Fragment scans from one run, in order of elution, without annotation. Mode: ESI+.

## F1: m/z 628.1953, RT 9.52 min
**S over 50%** 355.0698	223.0617
**M 15 to 50%** 299.0644	356.0707	285.0107	281.0474	359.0265	357.0724	225.0398	300.0618
**W up to 15%** 225.0588	372.1017	224.0657	266.9949	371.1037	429.0839	301.0561	341.0124	286.0136	167.0514	226.0410	430.0847

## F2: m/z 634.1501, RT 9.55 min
**S over 50%** 634.1492
**M 15 to 50%** 357.0608	301.0569	184.0736	287.0071	358.0672	224.0666	268.9994	430.0987	223.0638	379.1790	631.4410	355.0707	360.1611	461.3257	285.0034	391.2527	99.0646	359.0678	447.3956	140.0447	120.0827

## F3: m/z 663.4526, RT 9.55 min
**S over 50%** 184.0723	495.2680
**M 15 to 50%** 551.3264	185.0749	607.3925	439.1939	361.2726
**W up to 15%** 552.3191	109.1111	355.1323	501.3656	184.1496	401.2975	243.1292	97.0966	279.1199	496.2621	251.1260	272.0939	497.2745	123.1198	661.3194

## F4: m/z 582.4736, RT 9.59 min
**S over 50%** 368.3501
**M 15 to 50%** 582.4670	311.2951	369.3519
**W up to 15%** 394.3711	123.1129	251.1220	328.3223	84.0797	184.0747	195.0971	101.0659	229.1572	166.0874	193.1196	102.0917	165.0499	164.1102	111.0834	181.1158	299.1390	335.1719

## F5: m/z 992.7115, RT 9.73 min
**S over 50%** 992.7051
**M 15 to 50%** 725.5502	780.5396	184.0771
**W up to 15%** 778.5320	208.1073	325.1977	329.1572	313.1272	127.1458	237.1291	754.4907	233.1345	231.1427	167.0337	652.6000	939.4263	419.3128	187.0942	554.3745	134.0893	495.2545

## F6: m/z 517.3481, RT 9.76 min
**S over 50%** 517.3485
**W up to 15%** 109.1023	275.1185	140.1132	237.1129	172.0016	123.0430	207.1016	489.3612	225.0997	515.4219	155.0654	95.1097	184.0650	191.1415	308.2774	349.1971	255.1185	346.3485	150.0991	373.3092	327.1735

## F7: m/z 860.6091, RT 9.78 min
**S over 50%** 518.4922	262.2515	184.0720
**M 15 to 50%** 519.4982	842.5909	500.4800
**W up to 15%** 280.2582	520.5029	263.2548	843.6006	250.2509	860.6118	502.4926	857.5812	185.0748	858.6114	251.2531	256.2631	501.4845	367.1684	488.4915	385.1844

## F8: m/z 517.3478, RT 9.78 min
**S over 50%** 517.3484
**W up to 15%** 473.3651	195.0995	148.0122	97.0753	489.3503	222.0437	387.2391	251.0668	197.1130	284.1171	415.3895	235.0699	191.0653	140.0387	193.0854	185.0493	361.1935	414.0314	191.1082	97.0294	427.3154

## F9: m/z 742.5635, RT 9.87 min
**S over 50%** 184.0736
**M 15 to 50%** 601.5199
**W up to 15%** 599.5008	602.5209	185.0741	600.5009	703.4754	603.5362	265.2536	385.1862	109.0995	125.0000	666.4841	162.9583

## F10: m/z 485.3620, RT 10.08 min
**S over 50%** 485.3565
**M 15 to 50%** 375.2060	263.0797	319.1456	326.2846
**W up to 15%** 109.0993	327.2889	123.0398	431.2693	237.1054	253.1466	137.0973	267.0853	253.1061	110.0680	340.1860	123.1156	310.2615	261.1077	207.1352	154.1567	179.1759

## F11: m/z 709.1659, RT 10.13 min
**S over 50%** 184.0724
**M 15 to 50%** 707.1705	185.0751	709.1686
**W up to 15%** 186.0780	358.0681	706.5474	187.0776	357.0697	123.0415	86.0958	707.5425

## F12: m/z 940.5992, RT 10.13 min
**S over 50%** 940.5995
**W up to 15%** 602.5814	528.3077	638.2988	473.2343	184.0711	262.2532	725.5560	937.6444	220.1807	938.6074	530.3049	695.3752	497.2711	380.0539	279.1160	257.0380	139.0750	752.4293	386.1839	583.2321	937.5493

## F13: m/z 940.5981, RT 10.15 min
**S over 50%** 940.5989
**W up to 15%** 184.0739	937.5755	602.5823	529.3035	806.5772	325.0034	527.2983	727.5512	535.2805	528.3089	585.3864	725.5363	725.5804	511.2679	488.3995	625.4180	247.1674	307.2097	926.6990	938.6060	472.2511

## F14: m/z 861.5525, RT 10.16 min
**S over 50%** 184.0721
**M 15 to 50%** 520.5043	415.1728
**W up to 15%** 527.2919	804.5475	471.2325	528.3007	675.3377	185.0811	529.3226	382.1708	521.5110	807.5549	806.5607	395.2485	416.1893	385.1943	859.5334	184.1101	382.3026	521.2172	859.6512

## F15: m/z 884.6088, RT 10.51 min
**S over 50%** 884.6048
**W up to 15%** 184.0731	397.1763	305.9832	321.1765	880.5327	459.1512	284.0014	469.1988	169.0279	207.1035	725.5656	683.3217	306.9998	866.6706	443.2597	471.2533	881.9313	186.0831	439.1496	405.3549	489.3192

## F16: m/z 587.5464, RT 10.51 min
**S over 50%** 587.5472
**W up to 15%** 329.1927	585.4838	311.1426	443.2281	329.1584	375.3212	151.9780	168.1174	264.2785	343.1937	141.0959	584.2954	529.4160	163.1537	459.4353	322.2418	239.1312	269.1346	399.2161	184.1216	297.1576

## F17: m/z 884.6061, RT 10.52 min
**S over 50%** 884.6051
**W up to 15%** 184.0750	520.5046	219.1502	882.5906	121.1014	502.3123	289.0047	388.2168	347.2454	185.0792	349.1628	441.2036	507.3690

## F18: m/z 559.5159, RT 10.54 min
**S over 50%** 559.5139
**W up to 15%** 195.0964	230.0354	557.4879	217.1434	135.0792	165.0527	264.1693	118.0845	265.1441	132.0990	203.1497	158.1046	184.0726	155.1030	309.1758	302.2485	238.1207	123.0403	168.9731	176.0916	177.0364

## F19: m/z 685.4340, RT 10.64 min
**S over 50%** 685.4310
**W up to 15%** 237.1130	239.1289	184.0696	552.3309	683.5463	339.2842	369.1784	627.5250	357.2816	313.1574	196.0740	496.2880	517.3619	181.0790	211.1249	265.1212	519.3934	599.3377	125.0059	356.0866	608.3696

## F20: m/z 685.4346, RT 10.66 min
**S over 50%** 685.4370
**W up to 15%** 181.0844	121.0669	211.0933	265.1041	497.2621	496.2659	184.0686	443.2863	666.4621	439.2337	371.1041	665.4706	255.1148	295.0893	387.1868	139.1121	401.1836	458.4321	683.5887	291.1762	389.1663

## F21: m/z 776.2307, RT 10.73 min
**S over 50%** 355.0689
**M 15 to 50%** 359.0274	299.0609	223.0632	371.0999	356.0679	429.0879	357.0689
**W up to 15%** 285.0092	360.0287	281.0506	430.0839	300.0612	341.0155	372.0990	373.0871	297.0796	167.0547	225.0424	361.2737	445.1191	361.0278

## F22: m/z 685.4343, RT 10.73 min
**S over 50%** 685.4342
**W up to 15%** 552.3232	184.0712	496.2901	353.2049	349.1280	179.0677	253.1018	101.0616	207.0798	393.1714	495.2598	683.5399	565.5670	609.3970	255.1241	381.1974	183.0843	193.0826	307.1026	397.1764	608.3845

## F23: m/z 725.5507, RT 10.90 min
**S over 50%** 666.4794	542.4898	725.5563	361.2692
**M 15 to 50%** 543.4969	667.4836	337.2737	668.4860	362.2868	197.0771
**W up to 15%** 133.1007	266.2845	338.2765	565.4210	117.0704	146.9812	284.2927	203.1852	364.2584	365.2584	309.1321	293.1665

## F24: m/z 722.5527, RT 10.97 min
**S over 50%** 722.5540
**W up to 15%** 361.2715	666.4774	542.4954	184.0721	364.2600	279.2663	195.0959	362.2699	322.1718	411.1970	337.2719	403.2799	137.0565	189.0356	411.2953	211.0905	667.6035	183.0645	329.1484	535.2958	291.1588

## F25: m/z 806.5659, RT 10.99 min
**S over 50%** 806.5613	184.0740	747.4968	623.4972	146.9815
**M 15 to 50%** 748.4975	601.5195	624.5004
**W up to 15%** 804.5604	602.5093	209.0763	625.4965	526.3463	749.5107	465.2303	207.1744	746.4683	169.1531	95.0865	522.1726	123.0437	526.2614

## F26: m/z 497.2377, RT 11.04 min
**S over 50%** 187.0354
**M 15 to 50%** 237.1092	179.0649	454.3333	123.0419	121.0695	188.0425
**W up to 15%** 409.2162	223.0945	367.1678	181.0781	239.2036	97.0740	460.2208	233.0759	242.0384	453.3398	111.0805	293.1397	497.2423	321.1732	221.1144

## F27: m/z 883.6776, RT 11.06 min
**S over 50%** 453.3341
**M 15 to 50%** 454.3370
**W up to 15%** 187.0375	883.6724	453.2423	455.2114	455.3359	454.2291

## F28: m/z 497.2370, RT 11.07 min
**S over 50%** 187.0363
**M 15 to 50%** 233.0763	235.1253	123.0391
**W up to 15%** 307.1496	221.1139	251.1260	195.0957	293.1403	109.1016	237.1079	181.0824	237.1246	193.0817	449.2455	247.1277	121.0624	243.0902	207.1346	214.0232	239.0855	335.3319

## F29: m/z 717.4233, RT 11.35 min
**S over 50%** 497.2781
**M 15 to 50%** 498.2791	717.4280	184.0748
**W up to 15%** 193.1554	255.1195	355.0731	441.2274	181.0809	499.2799	715.5388	387.2003	714.3835	363.1628	419.3596	529.4571	355.1730	461.3592	455.1946	467.2553	217.0417	295.1648

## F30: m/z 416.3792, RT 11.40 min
**S over 50%** 150.0928
**M 15 to 50%** 121.1021	257.1025	151.0732	202.1228	209.0764	361.2360	167.0742	155.0699	136.0500	159.1096	197.0803	165.0462	193.1151	161.1304	150.0512	317.1999	191.0631	125.0257	159.0096	190.1645	183.0626

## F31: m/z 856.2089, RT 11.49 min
**S over 50%** 856.2054	355.0705	357.0646
**M 15 to 50%** 373.0967	429.0891	358.0648	184.0743	285.0073	371.1028	223.0619	372.1021	356.0676	374.1025	431.0880	299.0639	361.0199	430.0871	281.0483	300.0656
**W up to 15%** 446.1215	359.0628	298.0892

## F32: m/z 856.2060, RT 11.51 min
**S over 50%** 856.2083	357.0654
**M 15 to 50%** 299.0574	355.0724	356.0724	373.0966	301.0577	358.0653	431.0912	184.0711	223.0576	446.1193	298.0811	167.0559	360.0228	359.0643	224.0621	225.0570	359.0193	447.1211	445.1126
**W up to 15%** 374.0751

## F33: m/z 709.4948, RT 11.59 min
**S over 50%** 641.5110
**M 15 to 50%** 642.5143	223.0981	137.0570	197.0823	643.5142
**W up to 15%** 328.1891	367.1720	251.0883	407.2902	184.0818	123.0404	292.0849	249.1464	333.1606	403.3131	365.1944	118.1052	239.1256	361.2667	644.5701	319.1355

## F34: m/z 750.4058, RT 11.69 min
**S over 50%** 709.3794	711.3806
**M 15 to 50%** 710.3842	712.3815
**W up to 15%** 361.2723	713.3829	390.2809	362.2798	133.0998	359.2556

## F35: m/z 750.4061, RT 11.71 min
**S over 50%** 709.3783	710.3839	711.3806
**M 15 to 50%** 712.3790
**W up to 15%** 361.2744	390.2728	713.3730	709.5002

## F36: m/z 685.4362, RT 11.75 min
**S over 50%** 685.4349
**W up to 15%** 429.0850	355.0696	151.0382	293.1303	295.1510	269.1418	359.0263	181.0779	239.1013	383.3317	339.1454	299.0727	123.0413	229.0828	253.1454	153.0343	223.1338	240.1004	455.9671	333.1358	341.1615

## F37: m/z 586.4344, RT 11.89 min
**S over 50%** 474.3110
**M 15 to 50%** 475.3106	418.2480	530.3707	586.4376	531.3835
**W up to 15%** 362.1905	353.1904	354.2007	363.2034	419.2554	307.1225	353.1453	239.1230	475.3600	437.2114	496.2956	532.3655	441.2390	362.2378	226.1064	383.2010

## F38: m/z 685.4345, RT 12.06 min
**S over 50%** 685.4339
**W up to 15%** 255.1199	195.0976	193.0800	552.3303	183.0658	237.1093	496.2715	683.5305	383.2124	219.0993	609.4064	184.0694	253.1043	209.0759	665.4644	495.2713	683.3487	371.2040	551.3280	323.1472	179.0720

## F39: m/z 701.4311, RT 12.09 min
**S over 50%** 645.3652	184.0733
**M 15 to 50%** 646.3741
**W up to 15%** 185.0771	228.1529	181.0844	337.2306	355.0802	647.3844	341.1576	613.5681	195.0975	383.1949	285.0067	193.0827	701.4257	239.1318	399.2343	699.5539	313.1586	343.1835	255.1169

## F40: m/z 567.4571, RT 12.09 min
**S over 50%** 408.3642
**M 15 to 50%** 123.0418	350.3829	295.1166	172.0808	323.1452	325.1659	409.3684	408.4438	464.4415
**W up to 15%** 251.1310	164.9279	116.0511	153.0561	255.1187	193.0836	235.1293	165.0938	265.1366	437.2126	410.3629	207.0978

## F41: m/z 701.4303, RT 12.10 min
**S over 50%** 184.0728	645.3672
**M 15 to 50%** 646.3668
**W up to 15%** 647.3655	185.0783	355.1783	439.2007	701.4255	303.0820	235.1280	211.0976	107.0841	265.1563	341.1602	337.1615	335.2226	499.4278	209.0784	246.1612	155.1086	459.3769	179.0677

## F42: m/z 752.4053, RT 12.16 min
**S over 50%** 709.3784	711.3775
**M 15 to 50%** 710.3904	712.3868	361.2716
**W up to 15%** 750.5814	611.5382	181.0824	203.1778	362.2953	307.1078	161.1330	709.4648	337.1452	705.4794	397.1914	279.1180	610.5189	235.0891	277.1030	713.3849	750.8361

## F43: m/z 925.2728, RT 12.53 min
**S over 50%** 355.0694	371.0996	922.0072
**M 15 to 50%** 429.0864	356.0709	299.0617	359.0304	372.1025	445.1196	223.0641	373.0975	357.0661	430.0898	431.0840	446.1230	297.0778	447.1136	923.0118
**W up to 15%** 360.0305	300.0619	281.0527	361.0293

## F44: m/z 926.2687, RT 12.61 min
**S over 50%** 355.0699	922.0161	923.0137	371.0982
**M 15 to 50%** 429.0817	445.1202	357.0622	356.0729	359.0316	372.1010	373.0981	299.0576	430.0844	431.0811	447.1169
**W up to 15%** 223.0610	407.2487	360.0302	358.0671	297.0810	856.5867	285.0009

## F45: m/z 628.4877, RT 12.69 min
**S over 50%** 560.4984
**M 15 to 50%** 561.5015
**W up to 15%** 309.1710	251.1257	223.0891	562.5051	179.0672	196.0700	325.1956	321.1713	137.0610	317.1669	191.1058	252.2671	265.1521	567.4367	267.1133	355.0707	277.1716	329.1660	449.2474	265.1873

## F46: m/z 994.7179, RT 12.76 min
**S over 50%** 994.7125
**W up to 15%** 807.5695	179.1029	146.9770	481.2307	351.1482	179.0692	161.1231	559.4296	523.3279	170.0881	607.3448	223.1621	990.7222	468.2737	429.1060	667.5223	462.2238	467.3023	583.3666	435.2015	225.0803

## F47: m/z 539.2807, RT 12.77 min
**S over 50%** 264.2683
**M 15 to 50%** 181.0817	282.2824	265.2704	159.1140	137.0556	149.0576	138.0618
**W up to 15%** 115.0887	123.0409	252.2625	251.1273	307.1451	123.1215	539.2886	279.1178	337.1853	155.0635	263.1575	365.2068	163.1518	196.0733

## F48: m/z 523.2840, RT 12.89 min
**S over 50%** 123.0465	355.1501	235.1268	239.0825	193.0774	296.1255	523.2909	123.0803	217.0390	260.1278	173.0137	333.2194	150.0987	479.3141	181.0770	267.1183	322.1337	451.2067	135.0808	295.1498	281.0975	493.2664

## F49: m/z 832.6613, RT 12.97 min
**S over 50%** 832.6606
**M 15 to 50%** 184.0705
**W up to 15%** 830.5660	647.4932	181.0845	306.1481	447.2585	773.5134	223.0928	355.1292	403.1518	139.0700	409.2258	830.3923	531.4500	267.2018	276.9847	267.1263	525.3448	573.4352	281.1364	390.2634

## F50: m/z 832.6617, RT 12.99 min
**S over 50%** 832.6655
**M 15 to 50%** 184.0722
**W up to 15%** 772.4902	146.9805	771.4861	269.0932	357.1455	97.0705	425.2032	404.2032	645.4929	255.1201	299.1090	218.9746	529.2492	647.5041	253.1101	453.2086	366.1863	361.2988	407.1863	502.3398

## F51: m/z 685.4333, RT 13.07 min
**S over 50%** 685.4354
**W up to 15%** 239.1202	209.0813	355.1716	223.0925	255.1192	367.1732	339.2845	265.1081	197.0786	267.1151	682.6357	383.1911	479.2011	496.2651	624.3905	325.1524	196.0657	211.0932	431.2737	184.0717	164.0674

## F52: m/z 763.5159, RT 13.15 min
**S over 50%** 184.0729	101.0711
**M 15 to 50%** 625.5191
**W up to 15%** 760.5439	339.2877	100.1103	164.0106	186.0717	111.0769	99.0938	725.5518	626.4932	203.1804	621.4857	313.2771	675.3413	193.0829	86.0956	330.3516	276.0573	378.2857	307.2717

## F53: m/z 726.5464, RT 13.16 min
**S over 50%** 685.4336
**M 15 to 50%** 686.4376	542.4885	666.4804	543.4891	687.4381	667.4811
**W up to 15%** 361.2705	337.2735	544.4930	362.2864	585.5120	364.2593	279.2737	339.2910	586.5245	184.0690	146.9783	251.1252	338.2843	520.5018	281.2745

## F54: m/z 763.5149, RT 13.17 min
**S over 50%** 184.0737	101.0711
**M 15 to 50%** 625.5189
**W up to 15%** 626.5182	185.0756	339.2868	186.0757	97.0721	195.0921	361.2893	759.5714	164.0099	760.5826	184.1199	705.8937	99.0895	305.1737	394.1903	623.5132	145.1004	373.2891	235.1312

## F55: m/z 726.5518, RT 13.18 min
**S over 50%** 685.4360	542.4911	666.4825
**M 15 to 50%** 686.4362	361.2714	543.4878	585.5226	337.2718	667.4835
**W up to 15%** 687.4457	726.5573	586.5222	362.2802	146.9805	544.4967	184.0729	338.2800	388.2551	203.1759	365.2651	724.5212	587.5175

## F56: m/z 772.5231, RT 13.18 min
**S over 50%** 164.0073	184.0728	772.5309	385.2700	729.4880
**M 15 to 50%** 361.2740	731.4966	770.5164	110.0724	111.0883	633.5250	416.2921	120.9640	631.5079	632.5049	305.2804	185.0749	628.5331	635.5405	108.0823	463.2179	362.2731

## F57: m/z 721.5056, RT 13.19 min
**S over 50%** 666.4807	542.4873	184.0768
**M 15 to 50%** 361.2744	679.4773	164.0088	135.1186	123.0430	146.9804	680.4716	678.6924
**W up to 15%** 147.1185	607.4003	664.4755	365.2573	337.2719	287.2387	498.6686	408.1615	298.9026	387.1862	196.0736

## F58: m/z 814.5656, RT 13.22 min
**S over 50%** 184.0733
**M 15 to 50%** 207.9968
**W up to 15%** 755.5087	814.5713	631.5070	146.9777	154.0975	226.9488	186.0778	264.2655	812.5027	120.9681	810.5079	603.5390	773.5054	150.1014	337.2724	756.5034	810.5912	164.0102	673.5181	502.3213

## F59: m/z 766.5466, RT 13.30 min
**S over 50%** 184.0729	625.5167
**M 15 to 50%** 626.5188	339.2859
**W up to 15%** 627.5267	185.0808	340.2966	133.0995	186.0741	375.1325	135.1138	104.1075	764.5468	247.2491	149.1330	93.0707	278.0166	203.1773	464.4910	330.2805	730.2302	419.2567

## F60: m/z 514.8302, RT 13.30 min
**S over 50%** 264.2690
**M 15 to 50%** 265.2679	397.1648	465.3117	184.0745
**W up to 15%** 145.0496	279.9989	361.2917	448.2834	188.9665	213.0906	379.7773	464.3195	362.7661	432.2025	234.9858	476.2650	457.7175	442.2115	227.0972	416.2290	185.0341

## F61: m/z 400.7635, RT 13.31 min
**S over 50%** 184.0731
**M 15 to 50%** 256.0032
**W up to 15%** 264.2670	274.0135	379.2453	293.1526	359.1652	370.2460	257.0052	259.1232	185.0803	95.0827	370.2769	328.1927	388.7525	389.2534	124.9975	370.7469	104.1070	237.9908	257.9975	119.0845

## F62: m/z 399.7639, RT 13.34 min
**S over 50%** 184.0724	256.0022
**M 15 to 50%** 274.0139	264.2693	370.2473
**W up to 15%** 237.9953	379.2446	379.7523	371.2484	254.0052	104.1053	370.7465	185.0763	293.1508	257.0134	319.1930	91.0563	251.1324	328.1941	387.7585	320.1984	388.7566

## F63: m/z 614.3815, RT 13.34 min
**S over 50%** 138.0558	264.2679	520.5074	204.0860
**M 15 to 50%** 168.0649	366.1404	186.0793	521.5154	265.2674	502.4994	139.0555
**W up to 15%** 367.1500	169.0672	205.0934	266.2849	126.0534	256.2610	503.4751	438.5223	201.0188	282.2762	211.0912

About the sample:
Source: Homo sapiens
MS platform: maXis
Study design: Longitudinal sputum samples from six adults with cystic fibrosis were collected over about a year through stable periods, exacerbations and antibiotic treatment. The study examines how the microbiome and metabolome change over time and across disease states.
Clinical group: cystic fibrosis
Method: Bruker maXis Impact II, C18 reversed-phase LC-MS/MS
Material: sputum
Extract: ethyl acetate and methanol
Project: Longitudinal CF Sputum Samples
